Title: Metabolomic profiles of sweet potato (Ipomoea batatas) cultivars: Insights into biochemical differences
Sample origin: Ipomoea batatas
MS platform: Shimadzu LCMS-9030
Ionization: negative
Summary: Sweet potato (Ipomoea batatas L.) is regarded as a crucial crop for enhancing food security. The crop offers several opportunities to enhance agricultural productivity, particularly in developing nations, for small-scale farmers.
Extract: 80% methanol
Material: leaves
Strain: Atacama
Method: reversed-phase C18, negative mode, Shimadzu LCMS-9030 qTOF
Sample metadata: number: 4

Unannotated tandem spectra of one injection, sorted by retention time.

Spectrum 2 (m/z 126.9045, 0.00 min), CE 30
mz, relative abundance
126.9049, 1000

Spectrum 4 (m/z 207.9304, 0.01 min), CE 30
mz, relative abundance
192.7559, 1000

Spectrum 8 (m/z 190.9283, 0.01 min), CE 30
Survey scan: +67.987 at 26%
mz, relative abundance
167.4592, 1000

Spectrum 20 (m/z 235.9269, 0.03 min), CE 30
mz, relative abundance
102.9477, 1000

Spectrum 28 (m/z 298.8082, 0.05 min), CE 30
mz, relative abundance
126.9049, 1000

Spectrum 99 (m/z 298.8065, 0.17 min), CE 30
mz, relative abundance
126.9050, 1000
285.5535, 101

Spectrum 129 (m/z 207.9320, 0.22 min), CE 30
mz, relative abundance
178.2444, 1000

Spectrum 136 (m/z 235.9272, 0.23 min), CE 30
mz, relative abundance
101.9389, 1000

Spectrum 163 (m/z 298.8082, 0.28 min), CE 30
mz, relative abundance
126.9042, 1000

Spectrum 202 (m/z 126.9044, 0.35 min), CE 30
mz, relative abundance
126.9039, 1000

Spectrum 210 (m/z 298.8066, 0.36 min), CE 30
mz, relative abundance
126.9037, 1000

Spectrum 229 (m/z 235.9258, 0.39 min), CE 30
mz, relative abundance
101.9402, 1000
102.9479, 583

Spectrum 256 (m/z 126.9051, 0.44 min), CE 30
mz, relative abundance
126.9043, 1000

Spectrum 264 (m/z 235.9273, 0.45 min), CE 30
mz, relative abundance
101.9404, 1000
102.9503, 734

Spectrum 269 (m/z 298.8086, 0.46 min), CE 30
mz, relative abundance
126.9045, 1000
210.0539, 108

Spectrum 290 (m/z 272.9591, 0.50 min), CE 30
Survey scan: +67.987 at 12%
mz, relative abundance
114.9885, 1000
130.9831, 290
186.9833, 49

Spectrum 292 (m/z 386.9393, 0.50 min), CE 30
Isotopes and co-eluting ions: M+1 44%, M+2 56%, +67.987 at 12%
mz, relative abundance
114.9882, 804
130.9841, 61
158.9782, 1000
283.8745, 27

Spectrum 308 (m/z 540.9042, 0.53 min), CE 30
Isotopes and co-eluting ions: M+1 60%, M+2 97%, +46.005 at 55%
mz, relative abundance
114.9886, 316
158.9783, 1000
200.9713, 181
221.8624, 88
244.9646, 652
272.9620, 225
426.9221, 365

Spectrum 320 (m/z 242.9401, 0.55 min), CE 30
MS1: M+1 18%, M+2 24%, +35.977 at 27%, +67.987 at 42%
mz, relative abundance
114.9880, 1000
130.9832, 220

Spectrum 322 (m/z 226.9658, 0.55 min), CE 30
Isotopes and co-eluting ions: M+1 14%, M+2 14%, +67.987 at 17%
mz, relative abundance
114.9887, 1000
130.9823, 248

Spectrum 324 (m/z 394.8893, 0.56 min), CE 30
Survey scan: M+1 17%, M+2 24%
mz, relative abundance
114.9879, 363
116.4693, 24
130.9835, 55
158.9785, 1000

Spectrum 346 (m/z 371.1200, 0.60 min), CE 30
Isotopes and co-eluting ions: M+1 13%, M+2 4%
mz, relative abundance
109.0299, 10
127.0397, 31
173.0456, 19
191.0560, 1000

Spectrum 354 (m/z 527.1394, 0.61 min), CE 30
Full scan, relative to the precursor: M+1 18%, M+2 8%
mz, relative abundance
110.9848, 234
152.9954, 36
184.9149, 21
185.0222, 1000
185.2141, 17
185.7957, 20
185.8690, 16
185.8831, 18
186.0100, 17
186.0438, 17

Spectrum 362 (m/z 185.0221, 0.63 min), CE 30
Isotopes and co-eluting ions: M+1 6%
mz, relative abundance
110.9853, 1000

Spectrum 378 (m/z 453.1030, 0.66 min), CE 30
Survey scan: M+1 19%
mz, relative abundance
110.9846, 1000
167.9501, 74
191.0563, 105

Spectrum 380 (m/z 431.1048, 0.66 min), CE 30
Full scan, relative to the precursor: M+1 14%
mz, relative abundance
100.6701, 96
191.0556, 1000
248.4207, 156

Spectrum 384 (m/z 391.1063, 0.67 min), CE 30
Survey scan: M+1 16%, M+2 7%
mz, relative abundance
173.0462, 18
191.0548, 30
217.0513, 62
259.0680, 30
391.1066, 1000

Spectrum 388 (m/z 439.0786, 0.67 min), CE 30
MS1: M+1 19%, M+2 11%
mz, relative abundance
119.9122, 1000
218.1433, 984

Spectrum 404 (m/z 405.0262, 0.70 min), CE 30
mz, relative abundance
111.0079, 672
125.0083, 218
129.0190, 193
169.0003, 288
191.0208, 435
191.0563, 1000
196.9949, 200
229.0591, 151
301.0426, 140

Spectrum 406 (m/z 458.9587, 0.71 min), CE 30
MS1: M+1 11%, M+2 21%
mz, relative abundance
111.0080, 1000
191.0204, 761
191.0566, 615

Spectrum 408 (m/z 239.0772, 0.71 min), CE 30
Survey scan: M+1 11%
mz, relative abundance
125.5953, 1000

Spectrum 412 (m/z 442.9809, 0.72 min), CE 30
mz, relative abundance
111.0077, 1000
191.0202, 619
191.0542, 363
308.9903, 377
375.0147, 127

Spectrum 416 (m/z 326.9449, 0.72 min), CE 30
mz, relative abundance
111.0082, 1000
191.0180, 103
191.0555, 442

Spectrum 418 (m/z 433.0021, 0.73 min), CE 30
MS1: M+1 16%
mz, relative abundance
111.0090, 1000
191.0195, 766
203.0189, 471

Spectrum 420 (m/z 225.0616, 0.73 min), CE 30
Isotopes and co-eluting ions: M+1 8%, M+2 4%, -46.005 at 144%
mz, relative abundance
101.0243, 1000

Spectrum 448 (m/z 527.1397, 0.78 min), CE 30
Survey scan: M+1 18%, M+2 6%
mz, relative abundance
110.9855, 184
152.9941, 33
185.0223, 1000
185.8343, 27

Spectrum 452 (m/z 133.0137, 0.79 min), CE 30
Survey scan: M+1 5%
mz, relative abundance
105.2425, 1000

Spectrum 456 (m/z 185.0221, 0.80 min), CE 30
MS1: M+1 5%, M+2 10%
mz, relative abundance
110.9840, 1000

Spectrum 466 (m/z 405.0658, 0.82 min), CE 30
mz, relative abundance
111.0081, 469
125.0084, 106
169.0003, 104
191.0205, 194
191.0559, 1000
195.0117, 41
196.9953, 103
223.0111, 86
301.0453, 96

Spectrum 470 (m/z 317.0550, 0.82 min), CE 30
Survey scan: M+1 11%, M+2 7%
mz, relative abundance
148.9897, 663
152.9847, 481
164.9865, 614
206.9983, 316
225.0065, 998
317.0522, 1000

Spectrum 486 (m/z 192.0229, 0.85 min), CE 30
mz, relative abundance
112.0139, 1000

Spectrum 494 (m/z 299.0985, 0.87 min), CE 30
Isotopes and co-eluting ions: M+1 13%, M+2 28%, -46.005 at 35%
mz, relative abundance
126.9046, 1000

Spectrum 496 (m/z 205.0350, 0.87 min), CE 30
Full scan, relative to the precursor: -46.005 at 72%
mz, relative abundance
129.2839, 1000

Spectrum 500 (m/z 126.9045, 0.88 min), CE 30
mz, relative abundance
126.9048, 1000

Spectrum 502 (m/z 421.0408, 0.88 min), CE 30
mz, relative abundance
111.0083, 745
173.0102, 164
191.0206, 304
191.0559, 1000

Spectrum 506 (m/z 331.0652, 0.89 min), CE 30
mz, relative abundance
125.0242, 1000
149.9935, 317
151.0032, 286
168.0058, 974

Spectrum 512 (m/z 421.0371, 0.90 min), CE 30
mz, relative abundance
111.0086, 283
191.0573, 1000

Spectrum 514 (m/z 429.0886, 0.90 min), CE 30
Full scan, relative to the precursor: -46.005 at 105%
mz, relative abundance
191.0564, 1000

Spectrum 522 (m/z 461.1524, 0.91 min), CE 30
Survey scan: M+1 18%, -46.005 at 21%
mz, relative abundance
415.1491, 1000

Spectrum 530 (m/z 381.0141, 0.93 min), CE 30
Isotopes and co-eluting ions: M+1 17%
mz, relative abundance
125.0249, 301
168.0062, 1000
169.0140, 331
301.0562, 713

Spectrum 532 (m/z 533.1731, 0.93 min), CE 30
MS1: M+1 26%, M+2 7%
mz, relative abundance
191.0557, 1000

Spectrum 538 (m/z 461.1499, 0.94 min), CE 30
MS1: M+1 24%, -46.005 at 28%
mz, relative abundance
119.0331, 1000
235.0820, 586
415.1470, 902

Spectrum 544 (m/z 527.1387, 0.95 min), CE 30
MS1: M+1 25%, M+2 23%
mz, relative abundance
185.0223, 1000
191.0576, 176
237.4946, 73
329.0671, 219

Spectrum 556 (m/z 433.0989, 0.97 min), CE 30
mz, relative abundance
125.0252, 301
168.0051, 1000
169.0137, 368
191.0560, 306
433.0984, 657

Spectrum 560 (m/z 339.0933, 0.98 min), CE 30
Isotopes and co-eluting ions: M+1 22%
mz, relative abundance
101.5203, 1000
109.6684, 953

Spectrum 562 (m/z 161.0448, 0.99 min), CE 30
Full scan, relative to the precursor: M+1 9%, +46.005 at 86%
mz, relative abundance
132.6204, 1000

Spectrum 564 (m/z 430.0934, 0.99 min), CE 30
mz, relative abundance
191.0557, 1000
192.0596, 994

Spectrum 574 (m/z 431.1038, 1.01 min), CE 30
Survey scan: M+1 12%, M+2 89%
mz, relative abundance
191.0551, 1000
193.0596, 277

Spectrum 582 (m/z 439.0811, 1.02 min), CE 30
mz, relative abundance
100.4260, 1000

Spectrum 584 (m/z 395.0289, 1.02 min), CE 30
mz, relative abundance
153.0170, 1000

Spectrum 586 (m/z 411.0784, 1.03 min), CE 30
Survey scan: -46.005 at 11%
mz, relative abundance
191.0562, 1000

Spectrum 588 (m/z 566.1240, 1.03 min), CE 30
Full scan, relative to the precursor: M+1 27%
mz, relative abundance
254.0803, 654
306.0751, 1000

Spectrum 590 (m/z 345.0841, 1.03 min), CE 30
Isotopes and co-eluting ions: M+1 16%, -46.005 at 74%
mz, relative abundance
137.0235, 1000

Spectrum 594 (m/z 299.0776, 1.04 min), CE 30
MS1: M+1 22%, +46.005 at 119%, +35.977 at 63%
mz, relative abundance
126.9047, 1000

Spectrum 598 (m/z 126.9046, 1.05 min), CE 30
mz, relative abundance
126.9025, 1000

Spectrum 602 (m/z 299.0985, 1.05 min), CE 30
mz, relative abundance
126.9031, 1000

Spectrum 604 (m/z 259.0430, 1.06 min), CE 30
mz, relative abundance
191.0567, 1000

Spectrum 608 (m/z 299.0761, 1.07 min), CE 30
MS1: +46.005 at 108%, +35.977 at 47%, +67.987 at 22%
mz, relative abundance
126.9049, 1000
137.0233, 366

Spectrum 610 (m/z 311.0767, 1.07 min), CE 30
mz, relative abundance
137.0253, 1000
191.0575, 225

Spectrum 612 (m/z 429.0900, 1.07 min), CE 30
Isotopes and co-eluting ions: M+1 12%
mz, relative abundance
127.0403, 22
191.0561, 1000

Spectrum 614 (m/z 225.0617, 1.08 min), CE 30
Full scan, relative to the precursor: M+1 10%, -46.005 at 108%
mz, relative abundance
116.0484, 1000

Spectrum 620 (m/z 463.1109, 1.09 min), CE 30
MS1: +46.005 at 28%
mz, relative abundance
168.0069, 1000
463.1050, 359

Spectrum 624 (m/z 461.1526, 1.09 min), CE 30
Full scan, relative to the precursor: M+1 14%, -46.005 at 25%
mz, relative abundance
276.3711, 1000

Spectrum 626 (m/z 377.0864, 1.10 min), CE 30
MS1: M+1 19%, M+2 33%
mz, relative abundance
195.5928, 1000

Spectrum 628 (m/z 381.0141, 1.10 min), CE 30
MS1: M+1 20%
mz, relative abundance
125.0243, 381
151.0030, 597
168.0065, 1000
301.0594, 879

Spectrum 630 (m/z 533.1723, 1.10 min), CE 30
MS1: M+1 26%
mz, relative abundance
191.0555, 1000

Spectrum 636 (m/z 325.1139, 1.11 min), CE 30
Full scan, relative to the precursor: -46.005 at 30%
mz, relative abundance
128.7332, 1000

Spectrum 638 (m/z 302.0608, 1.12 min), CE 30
mz, relative abundance
125.0235, 1000

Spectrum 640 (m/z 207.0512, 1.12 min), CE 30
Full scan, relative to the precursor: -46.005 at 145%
mz, relative abundance
192.9933, 1000

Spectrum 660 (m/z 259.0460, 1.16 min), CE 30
mz, relative abundance
191.0558, 1000

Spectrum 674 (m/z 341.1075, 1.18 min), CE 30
mz, relative abundance
133.0300, 388
134.0363, 259
135.0447, 942
161.0238, 1000
246.8495, 147

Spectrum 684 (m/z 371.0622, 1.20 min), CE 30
mz, relative abundance
191.0556, 1000
247.0607, 919

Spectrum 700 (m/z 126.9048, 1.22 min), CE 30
mz, relative abundance
126.9041, 1000

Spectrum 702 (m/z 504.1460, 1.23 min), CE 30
mz, relative abundance
161.0241, 1000

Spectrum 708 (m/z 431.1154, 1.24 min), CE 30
mz, relative abundance
137.0224, 1000

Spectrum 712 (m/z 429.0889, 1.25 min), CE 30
mz, relative abundance
127.0414, 84
191.0559, 1000
258.9799, 41

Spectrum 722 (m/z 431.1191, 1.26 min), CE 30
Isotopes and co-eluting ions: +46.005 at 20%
mz, relative abundance
137.0228, 1000

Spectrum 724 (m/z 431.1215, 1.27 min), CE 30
mz, relative abundance
228.4079, 1000

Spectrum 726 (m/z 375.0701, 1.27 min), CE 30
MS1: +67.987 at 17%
mz, relative abundance
179.0335, 1000

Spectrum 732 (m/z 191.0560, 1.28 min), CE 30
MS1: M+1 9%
mz, relative abundance
191.0548, 1000

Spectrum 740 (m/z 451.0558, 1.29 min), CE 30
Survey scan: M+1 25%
mz, relative abundance
135.9996, 586
306.2212, 1000

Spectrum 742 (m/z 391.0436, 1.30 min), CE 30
mz, relative abundance
216.9906, 1000

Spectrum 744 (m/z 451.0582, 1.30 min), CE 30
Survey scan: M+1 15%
mz, relative abundance
191.0578, 1000

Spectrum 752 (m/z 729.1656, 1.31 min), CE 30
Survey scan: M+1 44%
mz, relative abundance
375.0705, 1000

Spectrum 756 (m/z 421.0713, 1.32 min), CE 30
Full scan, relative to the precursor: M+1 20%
mz, relative abundance
135.0452, 146
157.0280, 129
179.0341, 456
201.0168, 986
375.0712, 1000

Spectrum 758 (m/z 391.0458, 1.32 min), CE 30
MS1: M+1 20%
mz, relative abundance
216.9887, 1000

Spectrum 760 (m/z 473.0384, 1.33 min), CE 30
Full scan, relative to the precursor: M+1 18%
mz, relative abundance
135.0446, 274
179.0334, 677
191.0563, 1000
375.0709, 480

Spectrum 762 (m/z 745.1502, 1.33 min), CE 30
mz, relative abundance
375.0674, 887
391.0445, 1000
604.5009, 90

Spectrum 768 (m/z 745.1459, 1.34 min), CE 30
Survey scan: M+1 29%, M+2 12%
mz, relative abundance
353.0913, 211
375.0699, 642
391.0440, 1000

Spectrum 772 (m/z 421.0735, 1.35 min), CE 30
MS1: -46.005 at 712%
mz, relative abundance
135.0466, 58
157.0268, 101
179.0351, 560
191.0561, 88
201.0169, 765
259.0308, 92
346.2997, 30
375.0705, 1000
375.9172, 49
